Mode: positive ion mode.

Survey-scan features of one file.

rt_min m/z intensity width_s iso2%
16.43 600.555 2.7e1 8 -
16.43 441.352 2.7e1 5 -
16.43 492.451 1.4e1 2 -
16.44 578.571 5.0e1 4 -
16.44 623.626 3.7e1 4 -
16.44 666.683 2.7e1 4 -
16.44 500.517 1.9e1 3 -
16.44 511.501 1.7e1 3 -
16.44 542.570 1.7e1 10 -
16.44 528.540 1.4e1 4 -
16.44 795.546 1.2e1 3 -
16.44 215.130 1.2e1 8 -
16.44 928.257 1.2e1 4 -
16.44 124.090 1.2e1 11 -
16.45 630.595 4.8e1 12 -
16.45 609.621 3.6e1 4 -
16.45 522.507 2.8e1 5 -
16.45 629.585 2.6e1 4 -
16.45 141.960 1.1e1 5 -
16.45 396.352 9.1e0 4 -
16.46 636.645 5.0e1 5 -
16.46 672.650 2.9e1 5 -
16.46 521.469 2.4e1 6 -
16.46 429.310 2.3e1 6 -
16.46 243.887 2.0e1 5 -
16.46 529.421 1.7e1 3 -
16.46 625.648 1.6e1 5 -
16.46 763.523 1.3e1 7 -
16.46 184.986 3.0e1 5 -
16.46 690.681 2.7e1 8 -
16.46 547.502 2.3e1 10 -
16.46 512.508 2.1e1 3 -
16.47 616.577 4.3e1 12 -
16.47 619.594 3.6e1 12 -
16.47 563.524 3.5e1 9 -
16.47 313.241 2.8e1 4 -
16.47 597.610 2.3e1 4 -
16.47 339.351 1.7e1 3 -
16.47 105.958 1.3e1 8 -
16.47 284.304 1.3e1 8 -
16.48 102.130 2.6e1 3 -
16.48 508.485 2.3e1 4 -
16.48 813.523 2.2e1 5 -
16.48 571.612 1.4e1 7 -
16.49 184.992 3.9e1 12 -
16.49 625.197 3.6e1 5 -
16.49 628.573 3.3e1 11 -
16.49 217.107 3.1e1 6 -
16.49 673.626 2.8e1 8 -
16.49 638.212 2.3e1 7 -
16.49 443.336 2.2e1 10 -
16.49 749.530 2.2e1 6 -
16.49 712.653 2.0e1 7 -
16.49 519.466 2.0e1 5 -
16.49 750.551 1.8e1 4 -
16.49 459.334 1.5e1 5 -
16.50 621.610 4.4e1 10 -
16.50 534.506 3.5e1 3 -
16.50 649.641 2.9e1 6 -
16.50 639.674 1.2e1 6 -
16.51 577.543 3.9e1 5 -
16.51 586.531 2.8e1 7 -
16.51 525.517 2.2e1 7 -
16.51 764.530 1.6e1 5 -
16.51 675.675 1.5e1 5 -
16.51 394.344 1.2e1 4 -
16.51 406.327 3.9e1 6 -
16.51 672.635 3.4e1 7 -
16.51 522.501 3.3e1 17 -
16.51 575.533 2.5e1 7 -
16.51 705.517 2.4e1 7 -
16.51 684.639 2.2e1 4 -
16.51 639.653 1.8e1 4 -
16.51 514.527 1.0e1 4 -
16.52 589.541 3.9e1 6 -
16.52 560.518 3.7e1 8 -
16.52 591.561 3.5e1 4 -
16.52 638.658 3.1e1 3 -
16.52 574.531 3.1e1 5 -
16.52 534.495 3.1e1 8 -
16.52 659.648 2.2e1 3 -
16.52 355.288 1.7e1 5 -
16.52 129.991 1.7e1 4 -
16.52 708.518 1.1e1 5 -
16.53 554.566 4.0e1 6 -
16.53 694.466 1.9e1 5 -
16.53 533.467 1.8e1 4 -
16.53 440.356 1.6e1 6 -
16.53 726.677 1.6e1 5 -
16.53 141.000 1.6e1 6 -
16.53 541.548 1.6e1 3 -
16.53 145.961 1.1e1 5 -
16.54 579.559 4.7e1 15 -
16.54 550.530 4.5e1 11 -
16.54 607.596 4.5e1 16 -
16.54 536.515 4.2e1 9 -
16.54 567.564 4.0e1 5 -
16.54 548.520 3.3e1 13 -
16.54 385.294 3.1e1 7 -
16.54 663.658 2.4e1 9 -
16.54 543.453 1.2e1 6 -
16.55 663.471 2.7e1 3 -
16.55 600.550 2.4e1 4 -
16.55 555.580 1.5e1 6 -
16.56 406.338 4.7e1 7 -
16.56 613.190 3.8e1 6 -
16.56 553.545 3.2e1 5 -
16.56 539.525 2.9e1 6 -
16.56 661.498 2.3e1 5 -
16.56 584.602 2.2e1 5 -
16.56 732.740 2.1e1 4 -
16.56 500.530 1.6e1 5 -
16.56 720.729 1.6e1 8 -
16.56 100.511 1.5e1 3 -
16.56 711.660 1.2e1 5 -
16.56 531.479 1.2e1 4 -
16.57 609.610 3.7e1 8 -
16.57 146.986 3.0e1 4 -
16.57 642.578 2.5e1 8 -
16.57 655.590 2.0e1 6 -
16.57 545.484 1.8e1 7 -
16.57 631.593 3.1e1 4 -
16.57 702.674 2.8e1 3 -
16.57 626.550 2.4e1 5 -
16.57 643.603 2.3e1 8 -
16.57 707.633 1.7e1 4 -
16.57 129.995 1.4e1 3 -
16.58 562.532 4.4e1 21 -
16.58 605.579 4.2e1 11 -
16.58 649.650 3.0e1 5 -
16.58 613.553 2.6e1 3 -
16.58 687.629 2.2e1 4 -
16.58 559.498 2.2e1 5 -
16.58 355.280 1.9e1 6 -
16.58 149.937 1.3e1 6 -
16.59 338.347 4.6e1 5 -
16.59 658.620 4.2e1 8 -
16.59 674.643 3.5e1 5 -
16.59 535.499 2.6e1 9 -
16.59 103.960 2.5e1 6 -
16.59 170.095 1.3e1 6 -
16.60 648.633 5.0e1 17 -
16.60 610.617 4.1e1 6 -
16.60 619.599 3.9e1 6 -
16.60 570.595 2.8e1 3 -
16.60 763.516 2.0e1 5 -
16.60 695.623 1.9e1 6 -
16.60 526.441 1.2e1 5 -
16.61 590.566 4.7e1 3 -
16.61 520.482 3.1e1 5 -
16.61 680.692 3.1e1 7 -
16.61 629.571 2.5e1 5 -
16.61 597.611 1.9e1 5 -
16.61 129.991 1.8e1 6 -
16.61 521.478 1.8e1 7 -
16.61 751.525 1.7e1 6 -
16.61 517.443 1.3e1 5 -
16.61 339.342 1.2e1 8 -
16.61 142.104 9.1e0 6 -
16.62 593.575 3.7e1 5 -
16.62 313.236 3.0e1 5 -
16.62 526.540 2.8e1 4 -
16.62 570.484 2.7e1 8 -
16.62 549.527 2.4e1 5 -
16.62 399.308 2.2e1 6 -
16.62 371.282 2.1e1 5 -
16.62 533.479 2.0e1 6 -
16.62 634.633 4.7e1 5 -
16.62 357.265 4.2e1 10 -
16.62 589.542 3.4e1 4 -
16.62 674.657 3.3e1 8 -
16.62 445.315 3.0e1 9 -
16.62 507.460 2.3e1 5 -
16.62 569.585 2.0e1 4 -
16.62 716.690 2.0e1 4 -
16.62 699.627 2.0e1 5 -
16.62 685.458 1.5e1 7 -
16.63 616.581 4.3e1 6 -
16.63 617.560 3.8e1 5 -
16.63 638.659 3.7e1 5 -
16.63 146.984 3.3e1 6 -
16.63 217.110 2.3e1 6 -
16.63 525.513 1.8e1 4 -
16.63 732.736 1.6e1 4 -
16.64 676.670 3.7e1 9 -
16.64 581.576 3.7e1 9 -
16.64 495.458 1.4e1 6 -
16.65 576.544 4.9e1 10 -
16.65 313.243 3.4e1 3 -
16.65 633.603 3.4e1 9 -
16.65 690.681 3.1e1 5 -
16.65 498.496 2.0e1 4 -
16.65 763.533 1.8e1 11 -
16.65 665.440 1.4e1 11 -
16.66 567.561 3.2e1 4 -
16.66 147.937 1.5e1 9 -
16.66 304.971 1.1e1 5 -
16.67 596.612 4.4e1 4 -
16.67 261.150 4.4e1 4 -
16.67 582.589 4.2e1 4 -
